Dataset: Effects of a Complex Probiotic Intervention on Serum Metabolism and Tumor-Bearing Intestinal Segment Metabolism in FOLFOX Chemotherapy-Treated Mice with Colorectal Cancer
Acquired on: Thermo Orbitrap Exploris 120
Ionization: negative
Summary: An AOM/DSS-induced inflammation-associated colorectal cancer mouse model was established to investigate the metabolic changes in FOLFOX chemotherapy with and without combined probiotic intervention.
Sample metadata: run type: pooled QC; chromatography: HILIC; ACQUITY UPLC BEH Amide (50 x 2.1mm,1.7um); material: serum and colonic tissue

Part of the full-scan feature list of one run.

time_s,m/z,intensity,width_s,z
182,805.748,5.1e5,5,1
182,786.279,4.7e5,3,1
182,1120.645,4.3e5,3,1
182,933.743,4.2e5,3,-
182,737.294,4.2e5,3,-
182,1082.694,3.8e5,3,-
182,1100.675,3.7e5,3,1
182,738.286,3.5e5,3,-
182,510.882,3.3e5,4,-
182,836.262,3.1e5,3,-
182,904.226,3.0e5,3,-
182,953.214,3.0e5,3,-
182,905.223,2.9e5,3,1
182,238.993,2.8e5,6,-
182,1052.185,2.8e5,3,2
182,853.740,2.7e5,3,-
182,353.207,2.7e5,5,-
182,804.754,2.6e5,4,-
182,345.213,2.4e5,4,-
182,377.208,2.4e5,5,-
182,228.063,2.4e5,5,-
182,1072.649,2.2e5,3,-
182,76.312,2.2e5,4,-
182,1122.141,2.2e5,3,2
182,144.973,2.1e5,5,-
182,1084.674,2.1e5,5,-
182,592.830,2.0e5,5,-
182,886.247,2.0e5,3,-
182,855.237,1.9e5,3,-
182,739.280,1.9e5,4,-
182,652.850,1.8e5,4,-
182,1020.677,1.7e5,3,-
182,637.820,1.7e5,3,-
182,171.006,1.7e5,5,-
182,665.803,1.6e5,3,-
182,340.926,1.6e5,3,-
182,806.249,1.5e5,4,-
182,355.917,1.5e5,4,-
182,212.956,1.5e5,7,-
183,648.849,1.2e6,6,1
183,756.760,4.6e5,6,-
183,689.783,4.6e5,11,-
183,707.772,3.6e5,5,-
183,137.996,3.5e5,13,-
183,807.734,3.4e5,6,-
183,688.306,3.3e5,5,-
183,202.938,3.0e5,3,-
183,454.897,2.9e5,5,-
183,453.895,2.9e5,5,-
183,170.969,2.4e5,5,-
183,856.232,2.3e5,4,2
183,840.753,2.3e5,4,-
183,956.688,2.2e5,5,-
183,742.774,2.1e5,7,-
183,1022.666,2.0e5,5,1
183,639.807,2.0e5,6,-
183,389.289,1.9e5,149,-
183,172.985,1.9e5,6,-
183,924.685,1.9e5,6,-
183,1024.649,1.7e5,5,-
183,922.698,1.7e5,5,1
183,985.709,1.6e5,5,-
183,757.261,1.5e5,5,-
183,708.272,1.5e5,3,-
183,1153.629,1.5e5,4,1
184,219.098,1.7e6,3,-
184,119.016,6.9e5,3,-
184,179.038,5.4e5,3,-
184,757.753,3.6e5,7,-
184,708.765,3.5e5,5,-
184,658.783,3.1e5,7,-
184,758.746,2.6e5,7,-
184,706.775,2.4e5,5,-
184,440.139,2.1e5,6,-
184,789.751,2.0e5,5,-
184,329.193,1.8e5,4,-
184,824.720,1.6e5,8,-
184,249.025,1.5e5,5,-
184,758.256,1.5e5,5,-
184,244.093,6.3e5,2,-
184,190.035,3.5e5,6,-
184,709.756,2.5e5,7,-
184,134.047,2.4e5,7,-
184,888.717,2.1e5,6,-
184,808.725,2.1e5,5,-
184,147.946,2.0e5,7,-
184,657.788,1.9e5,7,-
184,646.798,1.8e5,11,-
184,609.793,1.8e5,5,-
184,691.782,1.7e5,7,-
185,114.980,5.3e5,12,-
185,644.798,3.2e5,9,-
185,726.744,2.4e5,7,-
185,759.734,1.8e5,4,-
185,809.710,1.6e5,5,-
185,729.721,1.6e5,6,-
185,826.704,1.6e5,5,-
185,159.077,1.8e6,3,-
185,155.020,9.4e5,7,-
185,158.970,7.7e5,12,-
185,102.056,6.9e5,4,-
185,154.036,4.2e5,15,-
185,592.812,2.2e5,8,-
185,828.685,1.7e5,5,1
186,189.087,1.4e6,3,-
186,546.822,5.3e5,8,1
186,112.985,2.8e5,7,-
186,728.727,2.2e5,5,-
186,105.019,2.1e5,9,-
186,660.763,1.6e5,6,2
187,233.077,6.2e5,3,-
187,590.810,5.0e5,7,-
187,530.790,4.7e5,7,1
187,628.767,3.8e5,7,-
187,160.949,2.1e5,7,-
187,630.746,1.9e5,5,-
187,117.954,1.7e5,12,-
188,350.868,1.9e6,9,1
188,448.845,9.9e5,9,1
188,135.029,7.3e5,7,-
188,492.834,4.8e5,9,-
188,494.833,2.0e5,9,-
188,690.771,1.8e5,4,1
188,292.827,1.7e5,8,-
188,396.856,1.6e5,9,-
188,334.837,1.3e6,9,1
188,432.814,7.6e5,8,1
188,394.858,4.6e5,9,-
188,123.902,3.8e5,14,-
188,296.882,3.2e5,10,-
188,201.112,2.2e5,3,-
188,181.014,2.1e5,12,-
188,156.983,2.0e5,3,-
189,252.892,1.1e6,10,-
189,304.114,5.3e5,3,-
189,171.066,4.9e5,3,-
189,103.003,4.4e5,13,-
189,254.890,2.4e5,10,-
189,156.005,1.5e5,13,-
190,167.020,1.6e6,3,-
190,236.860,1.3e6,10,1
190,175.072,1.1e6,3,-
190,493.830,2.8e5,9,-
190,591.807,2.6e5,11,-
190,161.944,2.2e5,10,-
190,688.809,1.6e5,3,-
190,227.067,4.9e5,8,1
190,215.103,2.8e5,3,-
190,292.060,2.7e5,6,-
190,211.001,1.7e5,3,-
190,670.835,1.6e5,16,-
190,451.819,1.5e5,10,-
191,228.027,9.1e5,5,1
191,395.853,3.0e5,10,-
191,297.876,1.6e5,9,-
192,242.043,5.8e5,3,-
192,474.882,3.5e5,9,-
192,353.843,2.5e5,10,-
192,572.858,2.3e5,10,-
192,490.913,1.9e5,18,-
192,191.055,1.2e6,4,1
192,196.001,8.2e5,5,-
192,165.040,4.1e5,7,-
192,301.165,3.3e5,3,-
192,376.065,3.2e5,3,-
192,321.082,2.8e5,3,-
192,432.871,2.3e5,8,-
192,274.103,2.1e5,3,-
193,515.101,6.4e5,3,-
193,161.056,2.2e5,3,-
193,135.023,1.9e5,4,-
193,303.059,1.8e5,3,-
193,306.034,1.8e5,3,-
193,125.900,1.6e5,13,-
193,292.166,1.5e5,3,-
193,142.025,1.5e5,13,-
194,217.107,2.1e5,2,-
194,318.863,2.0e5,8,-
194,185.093,1.1e6,4,1
194,162.939,9.6e5,8,-
194,376.905,5.5e5,8,1
194,136.964,5.3e5,4,-
194,334.894,4.2e5,8,-
194,163.024,2.6e5,6,-
194,246.013,2.5e5,3,-
194,243.038,2.2e5,3,-
194,202.083,2.2e5,3,-
194,264.040,1.8e5,4,-
194,392.936,1.8e5,9,-
195,199.035,1.8e6,4,1
195,128.035,1.6e6,4,1
195,294.028,7.6e5,4,1
195,278.928,6.3e5,8,-
195,236.918,2.9e5,7,-
196,179.055,7.2e5,8,-
196,192.989,1.9e6,3,-
196,190.015,1.9e6,3,-
196,254.014,1.3e6,3,1
196,321.082,1.1e6,2,-
196,262.954,5.5e5,3,-
